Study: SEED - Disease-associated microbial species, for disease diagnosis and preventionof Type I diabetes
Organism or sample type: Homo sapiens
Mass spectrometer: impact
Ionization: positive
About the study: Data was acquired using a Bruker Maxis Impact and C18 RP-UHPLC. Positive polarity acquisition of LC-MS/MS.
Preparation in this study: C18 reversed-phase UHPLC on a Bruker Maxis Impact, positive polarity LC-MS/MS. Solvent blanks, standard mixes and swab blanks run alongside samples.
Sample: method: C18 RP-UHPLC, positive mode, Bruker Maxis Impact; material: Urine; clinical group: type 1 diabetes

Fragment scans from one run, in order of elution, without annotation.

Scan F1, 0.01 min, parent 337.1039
strong (>30%): 258.963 250.938 232.927 214.917
medium (5-30%): 337.104 276.972 233.967 198.995 186.921 158.927

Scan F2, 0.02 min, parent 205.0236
strong (>30%): 116.996 98.986 84.960
medium (5-30%): 181.012 174.984 163.002 153.016 144.992 135.008 102.970

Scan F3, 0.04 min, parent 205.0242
strong (>30%): 116.996 98.987 84.960
medium (5-30%): 181.012 174.985 163.002 153.017 144.991 135.007 102.970

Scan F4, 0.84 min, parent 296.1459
strong (>30%): 150.077 85.029
medium (5-30%): 259.962 258.963 226.040 179.001 151.076 137.061 107.050 100.075

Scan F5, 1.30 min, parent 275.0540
strong (>30%): 234.951
medium (5-30%): 252.963 250.937 228.054 216.941 210.041 192.032 185.107 176.938 84.959

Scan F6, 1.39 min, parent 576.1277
strong (>30%): 415.081 397.071 254.033 236.022
medium (5-30%): 345.112 327.101 272.044 228.053 218.012 210.043

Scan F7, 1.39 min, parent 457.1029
strong (>30%): 272.043 254.033 236.023 228.054 210.043 192.033
medium (5-30%): 415.081 327.099 218.012 174.022

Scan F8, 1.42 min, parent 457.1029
strong (>30%): 254.033 236.021 228.053 210.043 192.032
medium (5-30%): 415.080 345.112 272.043 218.012 174.022

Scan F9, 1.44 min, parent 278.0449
strong (>30%): 228.053 210.043 192.033
medium (5-30%): 254.034 236.020 234.950 180.033 174.021 162.022 105.034

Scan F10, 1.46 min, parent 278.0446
strong (>30%): 228.053 210.043 192.033 174.021
medium (5-30%): 254.033 236.023 234.951 180.032 162.023 105.033

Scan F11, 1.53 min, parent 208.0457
strong (>30%): 162.054 105.034
medium (5-30%): 192.033 181.018 174.984 163.124 162.022 144.044 134.061 95.049

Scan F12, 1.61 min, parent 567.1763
strong (>30%): 277.085 259.075
medium (5-30%): 567.177 479.197 344.128 321.076 312.071 303.069 278.087 260.065

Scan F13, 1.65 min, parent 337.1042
strong (>30%): 268.075 254.032 236.020 228.053 210.044 192.033 174.024
medium (5-30%): 337.103 335.082 272.046

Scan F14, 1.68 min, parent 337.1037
strong (>30%): 291.090 268.074 258.963 254.033 236.021 228.053 210.043 192.032 174.022
medium (5-30%): 250.065

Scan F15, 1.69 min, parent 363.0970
strong (>30%): 277.085 259.076 236.059
medium (5-30%): 218.049 206.047 142.017 134.013 116.001 105.032 97.990

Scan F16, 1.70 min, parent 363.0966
strong (>30%): 277.085 259.076
medium (5-30%): 278.085 236.059 218.047 210.044 160.029 142.017 116.001 97.991

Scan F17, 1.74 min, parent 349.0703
strong (>30%): 287.099 278.071 277.086 260.062 259.073 236.057 218.048 206.048 116.002 97.991

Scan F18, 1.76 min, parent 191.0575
strong (>30%): 160.027 142.017 91.054
medium (5-30%): 185.021 178.037 176.021 158.012 140.000 124.007 116.002

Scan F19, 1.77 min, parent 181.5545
strong (>30%): 142.017 91.054
medium (5-30%): 160.029 158.012 139.027 124.005 105.042 97.991 95.049 92.059

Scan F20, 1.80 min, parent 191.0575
strong (>30%): 160.028 142.017 91.054
medium (5-30%): 178.038 176.020 158.013 140.002 124.006
weak (<5%): 185.022 167.011

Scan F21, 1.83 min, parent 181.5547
strong (>30%): 160.028 142.015 91.054
medium (5-30%): 174.984 158.011 140.002 139.028 124.006 116.002 97.991

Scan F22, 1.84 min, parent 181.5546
strong (>30%): 160.028 91.054
medium (5-30%): 178.036 158.013 142.017 140.001 124.006 97.992 92.058
weak (<5%): 105.036

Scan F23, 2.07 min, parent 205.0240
strong (>30%): 98.987 84.960
medium (5-30%): 181.015 174.983 163.004 144.991 135.009 120.980 116.998 102.970

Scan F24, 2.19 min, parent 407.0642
strong (>30%): 323.021 305.010 280.999 262.988 244.977 217.039 199.027 181.017 163.006
medium (5-30%): 241.049

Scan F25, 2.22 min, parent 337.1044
strong (>30%): 337.107 258.963 162.054
medium (5-30%): 276.973 259.956 250.939 233.965 232.929 198.995 158.926

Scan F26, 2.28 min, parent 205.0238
strong (>30%): 116.996 98.987 84.960
medium (5-30%): 174.985 163.001 156.975 153.020 144.991 135.008 102.969

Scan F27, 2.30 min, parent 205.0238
strong (>30%): 144.991 98.987 84.960
medium (5-30%): 184.968 174.985 163.003 135.007 116.997 102.970 91.055

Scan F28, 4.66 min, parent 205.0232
strong (>30%): 144.992 116.996 98.987 84.960
medium (5-30%): 181.011 174.989 163.003 135.006 120.980 102.970

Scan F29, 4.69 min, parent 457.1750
strong (>30%): 317.163 299.152 281.142 209.116
medium (5-30%): 300.155 282.143 269.109 263.131 251.127 203.058

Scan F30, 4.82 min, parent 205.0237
strong (>30%): 84.960
medium (5-30%): 174.987 163.002 144.991 135.007 120.980 116.997 102.970 98.986
weak (<5%): 181.014
